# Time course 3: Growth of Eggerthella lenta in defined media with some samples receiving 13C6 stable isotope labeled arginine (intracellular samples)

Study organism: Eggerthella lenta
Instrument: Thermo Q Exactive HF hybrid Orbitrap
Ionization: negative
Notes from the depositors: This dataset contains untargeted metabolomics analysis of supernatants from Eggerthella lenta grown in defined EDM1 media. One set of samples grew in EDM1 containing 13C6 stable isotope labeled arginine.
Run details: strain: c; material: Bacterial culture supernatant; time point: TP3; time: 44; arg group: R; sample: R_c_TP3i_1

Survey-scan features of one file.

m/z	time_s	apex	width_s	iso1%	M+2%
200.8900	421	7.0e4	12	-	-
360.8516	421	2.3e4	8	-	-
364.8702	421	1.9e4	9	-	-
196.9470	421	1.6e4	14	-	-
284.8516	421	1.3e4	9	-	-
144.9164	421	3.1e4	6	-	-
91.0196	423	5.1e4	13	-	-
180.9310	423	2.4e4	14	-	-
276.8903	423	2.2e4	8	-	-
170.8709	423	2.1e4	8	-	-
225.8975	423	1.9e4	31	-	-
348.8219	423	1.7e4	7	-	-
218.9637	423	1.5e4	11	-	-
128.0717	423	1.4e4	20	-	-
127.0149	423	1.2e4	6	-	-
115.9436	423	1.5e5	6	-	-
105.9894	423	4.6e4	25	-	-
116.9439	423	1.7e4	6	-	-
215.8687	423	1.4e4	17	-	-
115.8966	424	1.3e5	8	-	-
192.9288	424	1.1e5	9	-	-
144.9554	424	9.2e4	6	-	-
132.8679	424	7.4e4	7	-	-
116.9042	424	3.4e4	3	-	-
190.8612	424	2.6e4	9	-	-
245.8752	424	1.6e4	7	-	-
172.8679	424	1.5e4	16	-	-
148.9391	424	1.2e4	10	-	-
328.8103	425	1.6e5	8	25	-
132.9002	425	9.0e4	33	-	-
119.9075	425	8.4e4	7	-	-
194.9243	425	5.1e4	7	-	-
162.9399	425	3.4e4	7	-	-
183.9343	425	3.4e4	12	-	-
167.8367	425	3.0e4	2	-	-
189.9317	425	2.2e4	30	-	-
109.0294	425	2.2e4	21	-	-
326.8160	425	2.1e4	11	-	-
300.8154	425	2.1e4	14	-	-
92.9290	425	1.6e4	5	-	-
160.8422	425	1.5e4	4	-	-
209.9192	425	1.4e4	3	-	-
419.8528	425	1.2e4	4	-	-
98.9721	425	1.2e4	19	-	-
118.9182	425	1.1e4	8	-	-
277.8769	426	1.5e4	4	-	-
272.8205	426	4.3e4	15	31	-
219.9502	426	1.9e4	10	-	-
180.0666	426	1.5e4	3	-	-
112.0404	426	1.3e4	6	-	-
130.0509	427	1.8e5	25	-	-
129.9363	427	1.6e5	26	-	-
144.9280	427	1.5e5	5	-	-
115.9253	427	1.2e5	29	-	-
145.9268	427	1.1e5	33	-	-
98.0248	427	1.1e5	184	-	-
144.9300	427	7.7e4	19	-	-
68.9958	427	7.0e4	14	-	-
278.0181	427	5.8e4	6	-	-
133.0667	427	4.5e4	29	-	-
229.9373	427	4.0e4	6	-	-
83.9308	427	3.4e4	25	-	-
235.0726	427	3.4e4	3	-	-
280.0137	427	3.0e4	6	-	-
363.1074	427	2.6e4	3	-	-
85.9997	427	2.1e4	14	-	-
144.9340	427	2.0e4	7	-	-
168.9811	427	1.8e4	41	-	-
126.0309	427	1.8e4	13	-	-
128.0091	427	1.8e4	7	-	-
175.9303	427	1.6e4	20	-	-
113.9041	427	1.2e4	27	-	-
144.8922	428	1.4e5	5	-	-
276.0178	428	1.2e5	5	-	-
232.9313	428	8.7e4	5	21	-
213.0099	428	7.4e4	3	-	-
90.9878	428	5.2e4	6	-	-
230.0127	428	5.2e4	3	-	-
236.9530	428	4.5e4	13	-	-
275.0100	428	3.4e4	4	-	-
217.8801	428	3.1e4	15	-	-
122.9756	428	2.6e4	20	-	-
186.0227	428	2.0e4	3	-	-
321.0154	428	1.9e4	3	-	-
140.9861	428	1.9e4	32	-	-
248.9220	428	1.8e4	6	-	-
130.9365	428	1.8e4	27	-	-
315.9382	428	1.6e4	10	-	-
143.0543	428	1.4e4	16	-	-
187.9419	428	1.5e5	5	-	-
216.8768	428	1.5e4	12	-	-
221.9031	428	1.2e4	3	-	-
315.8933	428	1.2e4	9	-	-
136.8985	428	1.2e4	9	-	-
274.8905	429	4.3e4	18	-	-
128.0376	429	1.5e4	5	-	-
91.0080	429	1.4e4	9	-	-
362.8757	429	1.3e4	8	-	-
98.9411	429	1.3e4	5	-	-
342.8774	429	1.3e4	16	-	-
85.9465	429	1.3e4	21	-	-
233.9305	430	3.5e4	22	-	-
175.9246	430	2.6e4	23	-	-
330.8087	430	2.4e4	14	-	-
255.9270	430	2.3e4	8	-	-
115.5701	430	2.0e4	12	-	-
116.2729	430	2.0e4	11	-	-
101.9525	430	1.8e4	20	-	-
281.9500	430	1.6e4	16	-	-
101.2198	430	1.6e4	11	-	-
133.9237	430	1.4e4	15	-	-
132.9235	430	9.4e4	41	-	-
100.9279	430	5.7e4	7	-	-
334.8922	430	1.9e4	16	-	-
123.0088	430	1.4e4	7	-	-
268.8775	430	1.2e4	13	-	-
171.9318	431	4.6e4	30	-	-
134.9243	431	2.2e4	10	-	-
82.9720	431	1.3e4	10	-	-
160.9355	432	7.3e4	31	-	-
214.8799	432	4.7e4	31	-	-
178.9032	432	2.8e4	14	-	-
145.9560	432	1.7e4	31	-	-
197.8081	432	1.3e4	7	-	-
84.0091	432	1.3e4	22	-	-
196.8773	432	1.2e4	5	-	-
177.9032	432	1.6e5	32	-	-
257.8194	432	9.2e4	12	-	-
129.0387	432	8.2e4	28	-	-
155.8657	432	7.1e4	10	-	-
165.8944	432	6.1e4	13	-	-
102.9379	432	6.0e4	38	-	-
137.8918	432	5.8e4	19	-	-
180.8997	432	5.3e4	37	-	-
91.0202	432	4.9e4	6	-	-
219.8455	432	4.6e4	10	-	-
102.9488	432	3.9e4	27	-	-
184.0074	432	3.7e4	60	-	-
148.9187	432	3.7e4	21	-	-
221.8426	432	3.0e4	16	-	-
145.9307	432	2.9e4	27	-	-
289.8858	432	2.4e4	27	-	-
128.0619	432	2.3e4	42	-	-
121.9046	432	2.2e4	20	-	-
277.8769	432	2.0e4	13	-	-
138.8900	432	1.7e4	21	-	-
200.8511	432	1.7e4	24	-	-
154.8688	432	1.5e4	9	-	-
269.8450	432	1.4e4	12	-	-
153.8686	433	1.3e5	10	-	-
255.8223	433	1.0e5	10	-	-
325.8625	433	4.4e4	23	28	-
212.9109	433	4.1e4	32	-	-
217.8541	433	3.9e4	23	-	-
90.9336	433	3.9e4	35	-	-
245.8490	433	3.5e4	20	-	-
214.8595	433	2.5e4	11	-	-
136.9098	433	2.4e4	34	-	-
164.8975	433	2.3e4	12	-	-
192.9001	433	2.3e4	19	-	-
295.8314	433	2.3e4	24	-	-
159.9392	433	2.1e4	23	-	-
182.8965	433	1.9e4	21	-	-
91.0072	433	1.7e4	12	-	-
261.8925	433	1.6e4	7	-	-
331.9329	433	1.6e4	16	-	-
343.8861	433	1.5e4	3	-	-
126.8811	433	1.4e4	16	-	-
263.8897	433	1.3e4	13	-	-
120.9077	433	1.3e4	3	-	-
318.7807	433	1.2e4	5	-	-
196.8948	434	3.3e4	24	-	-
136.8629	434	3.3e4	10	-	-
100.9145	434	1.6e5	5	-	-
146.9274	434	1.0e5	41	-	-
265.8511	434	6.6e4	12	-	-
267.8481	434	5.2e4	13	-	-
118.9327	434	3.2e4	24	-	-
315.8337	434	3.1e4	10	-	-
97.9314	434	2.9e4	49	-	-
277.8286	434	2.6e4	17	-	-
194.8557	434	2.5e4	6	-	-
338.8594	434	2.0e4	11	-	-
279.8567	434	1.8e4	10	-	-
388.8421	434	1.6e4	9	-	-
61.9794	434	1.6e4	12	-	-
261.8511	434	1.5e4	9	-	-
113.9047	434	1.3e4	6	-	-
379.8213	434	1.3e4	9	-	-
176.8953	434	1.2e4	15	-	-
223.9087	435	1.5e5	34	-	-
161.9137	435	1.3e5	25	-	-
132.8679	435	1.0e5	10	-	-
167.8367	435	7.7e4	8	-	-
169.8340	435	7.4e4	9	-	-
294.8312	435	7.2e4	24	-	-
275.8799	435	5.1e4	27	-	-
202.9291	435	4.8e4	22	-	-
171.8316	435	4.2e4	7	-	-
259.8164	435	3.7e4	10	-	-
335.9122	435	3.5e4	17	-	-
224.9087	435	3.2e4	21	-	-
188.9332	435	3.2e4	11	-	-
236.8174	435	2.7e4	10	-	-
317.8305	435	2.7e4	10	-	-
386.8418	435	2.1e4	23	-	-
116.8969	435	2.0e4	26	-	-
242.8544	435	2.0e4	16	-	-
206.9060	435	1.9e4	26	-	-
209.9191	435	1.7e4	12	-	-
257.9137	435	1.7e4	11	-	-
353.9151	435	1.6e4	9	-	-
290.8541	435	1.5e4	8	-	-
253.7942	435	1.5e4	5	-	-
196.8532	435	1.3e4	8	-	-
226.9093	435	1.3e4	8	-	-
234.8200	436	9.3e4	10	-	-
198.8645	436	4.8e4	20	-	-
243.8995	436	2.3e4	9	-	-
202.8577	436	2.0e4	16	-	-
363.9439	436	2.0e4	18	-	-
327.8596	436	1.9e4	19	-	-
211.8856	436	1.7e4	23	-	-
101.9414	436	1.6e4	27	-	-
307.8811	436	1.6e4	23	-	-
135.9025	436	1.5e4	23	-	-
307.8564	436	1.5e4	22	-	-
314.8350	436	1.5e4	11	-	-
162.8391	436	1.3e4	8	-	-
246.8472	436	1.3e4	7	-	-
148.9391	436	1.2e4	9	-	-
116.0131	436	1.2e4	8	-	-
278.8285	436	1.2e4	3	-	-
159.8869	436	1.2e4	7	-	-
90.9883	437	4.5e4	16	-	-
372.8082	437	2.6e4	9	-	-
128.0089	437	1.8e4	12	-	-
101.9154	437	1.7e4	20	-	-
340.8590	437	1.6e4	18	-	-
216.8538	438	1.8e5	24	-	-
244.8488	438	1.6e5	20	-	-
201.8592	438	8.1e4	22	-	-
199.8511	438	7.4e4	22	-	-
134.8654	438	7.0e4	9	-	-
144.9171	438	6.7e4	12	-	-
207.9187	438	2.7e4	26	-	-
385.8336	438	1.8e4	14	-	-
92.9291	438	1.6e4	12	-	-
170.8334	438	1.5e4	12	-	-
236.9295	438	1.5e4	10	-	-
100.9297	438	7.3e4	17	-	-
218.8536	438	3.1e4	10	-	-
116.9959	438	2.6e4	26	-	-
156.0304	438	1.9e4	47	-	-
173.9683	439	1.2e4	32	-	-
115.8969	440	1.7e5	10	-	-
115.9159	440	9.5e4	5	-	-
155.0100	440	2.0e4	4	-	-
157.9313	441	4.5e4	14	-	-
361.9620	441	1.8e4	3	-	-
158.9390	441	1.4e4	22	-	-
293.9742	441	9.4e4	4	-	-
230.9667	441	2.6e4	5	-	-
292.9665	441	2.5e4	5	-	-
295.9745	442	4.1e4	3	-	-
148.0438	442	3.4e4	6	-	-
100.9401	442	3.1e4	10	-	-
128.9285	442	3.0e4	37	-	-
297.9702	442	2.0e4	3	-	-
273.8912	443	1.6e5	31	-	-
100.9157	443	1.3e5	9	-	-
144.8926	443	1.1e5	10	-	-
100.9262	443	7.1e4	10	-	-
100.9301	443	6.5e4	14	-	-
94.9807	443	4.5e4	43	-	-
275.8879	443	1.7e4	31	-	-
195.9138	443	1.7e4	26	-	-
160.0616	443	1.6e4	6	-	-
128.0087	443	1.3e4	13	-	-
127.0149	443	1.2e4	6	-	-
215.8768	443	9.8e4	30	-	-
144.9303	443	6.2e4	21	-	-
75.0088	443	4.8e4	20	-	-
176.0387	443	3.6e4	49	-	-
145.0700	443	2.3e4	14	-	-
84.9387	443	2.1e4	24	-	-
174.8872	443	2.1e4	27	-	-
173.9219	443	1.5e4	22	-	-
336.8591	443	1.4e4	21	-	-
119.0235	443	1.3e4	26	-	-
185.9113	443	1.2e4	26	-	-
100.9355	444	1.2e5	7	-	-
96.9697	444	8.6e4	34	-	-
171.9106	444	3.4e4	23	-	-
144.9330	444	2.5e4	32	-	-
115.9298	444	1.8e4	4	-	-
196.9100	444	1.3e4	23	-	-
100.9139	445	9.0e4	5	-	-
115.9160	445	7.4e4	11	-	-
144.9170	445	6.1e4	12	-	-
192.9114	445	4.6e4	32	-	-
182.8965	445	1.9e4	5	-	-
170.8334	445	1.4e4	13	-	-
235.8203	445	1.2e4	11	-	-
144.9560	445	1.2e5	13	-	-
115.9256	445	8.4e4	22	-	-
134.8652	445	5.6e4	12	-	-
313.8367	445	4.1e4	13	-	-
193.0700	445	2.0e4	62	-	-
174.8641	445	1.9e4	5	-	-
148.9391	445	1.3e4	13	-	-
236.9296	445	1.2e4	14	-	-
333.8965	445	1.2e4	19	-	-
257.8467	445	1.2e4	6	-	-
132.8679	446	7.6e4	12	-	-
143.9156	446	5.6e4	29	-	-
167.8367	446	3.8e4	11	-	-
115.9272	446	3.4e4	26	-	-
171.8315	446	2.5e4	11	-	-
101.9359	446	1.4e4	9	-	-
92.9290	446	1.4e4	9	-	-
337.8881	446	1.2e4	11	-	-
337.7969	446	1.1e4	22	-	-
257.8569	446	1.1e4	4	-	-
100.9525	447	1.6e5	8	11	-
335.8913	447	1.4e5	26	-	-
73.0295	447	5.5e4	47	-	-
169.8340	447	4.8e4	11	-	-
229.8743	447	4.3e4	27	-	-
256.8465	447	3.2e4	25	-	-
311.8338	447	3.0e4	13	-	-
240.8710	447	2.5e4	30	-	-
340.7965	447	1.9e4	14	-	-
134.9238	447	1.8e4	12	-	-
101.9375	447	1.7e4	8	-	-
113.0076	447	1.6e4	10	-	-
284.8416	447	1.6e4	10	-	-
286.8412	447	1.3e4	5	-	-
239.9032	447	9.5e4	27	-	-
379.8215	447	1.7e4	13	-	-
234.8724	447	1.7e4	28	-	-
257.9137	447	1.7e4	12	-	-
144.9432	447	1.4e4	25	-	-
310.8421	448	1.8e4	25	-	-
261.8512	448	1.4e4	13	-	-
197.9096	448	1.2e4	22	-	-
144.9173	449	5.1e4	13	-	-
119.9243	449	2.1e4	36	-	-
116.2729	449	1.4e4	12	-	-
145.8916	449	1.4e4	19	-	-
307.8565	449	1.3e4	8	-	-
100.6486	449	1.1e4	8	-	-
299.9193	450	1.7e4	21	-	-
100.9352	450	1.1e5	5	-	-
260.9164	450	3.6e4	12	-	-
330.8993	450	1.4e4	11	-	-
118.9268	451	1.1e5	34	-	-
100.9261	451	5.5e4	14	-	-
142.9818	451	3.3e4	31	-	-
353.8963	451	2.9e4	15	-	-
314.8349	451	2.1e4	11	-	-
375.8784	451	2.0e4	14	-	-
262.9121	451	1.6e4	20	-	-
281.9503	451	1.3e4	8	-	-
147.9273	452	2.2e4	3	-	-
239.8716	452	1.3e4	14	-	-
102.9324	453	1.7e5	3	-	-
285.9087	453	1.2e5	26	-	-
201.9062	453	5.1e4	21	-	-
229.9011	453	4.8e4	25	-	-
174.9561	453	2.6e4	17	-	-
237.8714	453	2.1e4	18	-	-
336.8916	453	1.9e4	27	-	-
128.0089	453	1.7e4	17	-	-
126.0308	453	1.5e4	19	-	-
236.8707	453	1.5e4	10	-	-
317.8808	453	1.4e4	10	-	-
164.9570	454	4.5e4	15	-	-
100.9374	454	4.5e4	10	-	-
196.9031	454	3.9e4	20	-	-
403.8788	454	3.8e4	12	-	-
98.9720	454	2.5e4	21	-	-
116.9339	454	2.2e4	9	-	-
115.5700	454	1.4e4	16	-	-
307.8901	454	1.4e4	6	-	-
101.9525	454	1.2e4	15	-	-
195.9059	454	1.4e5	32	-	-
171.9470	454	5.7e4	16	-	-
119.9470	454	3.0e4	15	-	-
328.9040	454	2.9e4	15	-	-
117.0426	454	2.8e4	17	-	-
80.9749	454	2.4e4	13	-	-
238.8703	454	2.3e4	12	-	-
232.9447	454	1.9e4	6	-	-
61.9974	454	1.9e4	6	-	-
421.8842	454	1.6e4	11	-	-
242.8733	454	1.3e4	10	-	-
102.9569	455	7.1e4	10	-	-
258.9160	455	7.0e4	17	-	-
272.8834	455	4.3e4	4	-	-
